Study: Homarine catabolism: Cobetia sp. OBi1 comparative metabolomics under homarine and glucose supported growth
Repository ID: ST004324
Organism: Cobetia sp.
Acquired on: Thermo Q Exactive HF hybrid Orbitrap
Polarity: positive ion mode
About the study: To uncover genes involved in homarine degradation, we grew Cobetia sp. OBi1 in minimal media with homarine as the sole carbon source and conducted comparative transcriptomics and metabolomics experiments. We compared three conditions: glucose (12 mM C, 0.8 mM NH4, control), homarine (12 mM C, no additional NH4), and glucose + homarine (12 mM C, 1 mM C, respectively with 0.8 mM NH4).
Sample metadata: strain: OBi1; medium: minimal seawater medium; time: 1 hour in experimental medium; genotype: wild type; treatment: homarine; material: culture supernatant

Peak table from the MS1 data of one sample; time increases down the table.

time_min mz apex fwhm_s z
8.03 357.099 3.1e4 20 -
8.03 437.044 2.9e4 23 -
8.03 285.201 2.6e4 11 -
8.03 310.045 2.5e4 11 -
8.03 176.103 2.5e4 9 -
8.03 207.125 2.2e4 18 -
8.03 375.157 2.1e4 9 -
8.05 183.965 6.9e4 14 -
8.05 160.108 5.5e4 15 -
8.05 92.050 3.5e4 13 -
8.05 270.148 3.4e4 31 -
8.05 246.244 2.6e4 14 -
8.05 158.081 2.5e4 54 -
8.05 384.404 2.5e4 14 -
8.05 158.118 2.1e4 12 -
8.05 371.093 2.0e4 15 -
8.06 60.058 1.1e5 5 -
8.06 354.099 1.0e5 116 -
8.06 133.076 5.5e4 16 -
8.06 131.163 5.5e4 252 -
8.06 349.166 2.9e4 32 -
8.06 165.071 2.1e4 13 -
8.06 140.037 2.0e4 6 -
8.08 141.066 6.7e4 17 -
8.08 136.040 6.4e4 11 -
8.08 131.045 4.8e4 11 -
8.08 660.162 3.1e4 12 -
8.08 343.155 3.0e4 35 -
8.08 680.481 2.3e4 10 -
8.08 101.080 2.2e4 5 -
8.08 330.264 2.1e4 16 -
8.09 182.045 1.8e5 12 1
8.09 105.045 5.4e4 6 -
8.09 137.071 3.4e4 44 -
8.09 109.102 3.2e4 20 -
8.09 82.053 3.0e4 34 -
8.09 244.024 2.6e4 9 -
8.09 273.127 2.5e4 7 -
8.11 102.067 3.1e4 73 -
8.13 60.058 1.1e5 9 -
8.13 122.072 1.0e5 15 -
8.13 164.046 5.2e4 13 -
8.13 128.048 3.6e4 11 -
8.13 428.207 3.2e4 24 -
8.13 133.062 2.3e4 30 -
8.13 112.096 2.0e4 30 -
8.13 109.085 2.0e4 19 -
8.14 181.061 1.7e5 15 -
8.14 105.075 1.3e5 40 -
8.14 272.096 3.1e4 11 -
8.14 148.087 2.7e4 86 -
8.16 113.035 1.2e5 5 -
8.16 157.098 3.5e4 36 -
8.16 222.113 2.5e4 17 -
8.16 340.349 2.2e4 20 -
8.16 145.080 2.2e4 23 -
8.16 174.076 2.2e4 13 -
8.17 146.081 9.5e4 16 -
8.17 132.066 5.8e4 16 -
8.17 220.134 5.5e4 120 -
8.17 224.092 5.1e4 16 -
8.17 140.062 2.3e4 14 -
8.17 275.278 2.2e4 13 -
8.17 375.157 1.9e4 5 -
8.19 343.296 6.4e4 101 -
8.19 226.108 2.7e4 46 -
8.19 99.092 2.6e4 53 -
8.19 247.166 2.0e4 11 -
8.19 211.108 1.9e4 15 -
8.20 80.132 2.1e5 5 -
8.20 180.087 6.3e4 14 -
8.20 117.066 5.6e4 24 -
8.20 306.100 4.4e4 16 -
8.20 147.113 3.3e4 33 -
8.20 220.170 2.2e4 9 -
8.22 184.181 5.0e4 142 -
8.22 138.974 4.0e4 14 -
8.22 129.077 2.6e4 7 -
8.22 88.040 2.5e4 18 -
8.22 182.015 2.2e4 10 -
8.22 153.077 1.9e4 6 -
8.24 127.074 6.2e4 6 -
8.24 111.040 2.4e4 8 -
8.25 294.207 2.3e4 12 -
8.27 100.040 6.6e4 17 -
8.27 118.050 2.5e4 11 -
8.27 172.097 2.5e4 29 -
8.27 260.151 1.9e4 9 -
8.28 60.058 1.2e5 7 -
8.28 391.961 1.9e4 10 -
8.30 146.118 2.6e4 12 -
8.30 133.064 2.5e4 27 -
8.30 72.045 2.2e4 8 -
8.31 364.236 5.3e4 12 -
8.31 279.125 4.7e4 101 -
8.31 161.056 3.7e4 15 -
8.31 128.107 2.3e4 20 -
8.31 251.223 2.1e4 62 -
8.33 299.044 4.6e4 23 -
8.33 95.044 4.1e4 39 -
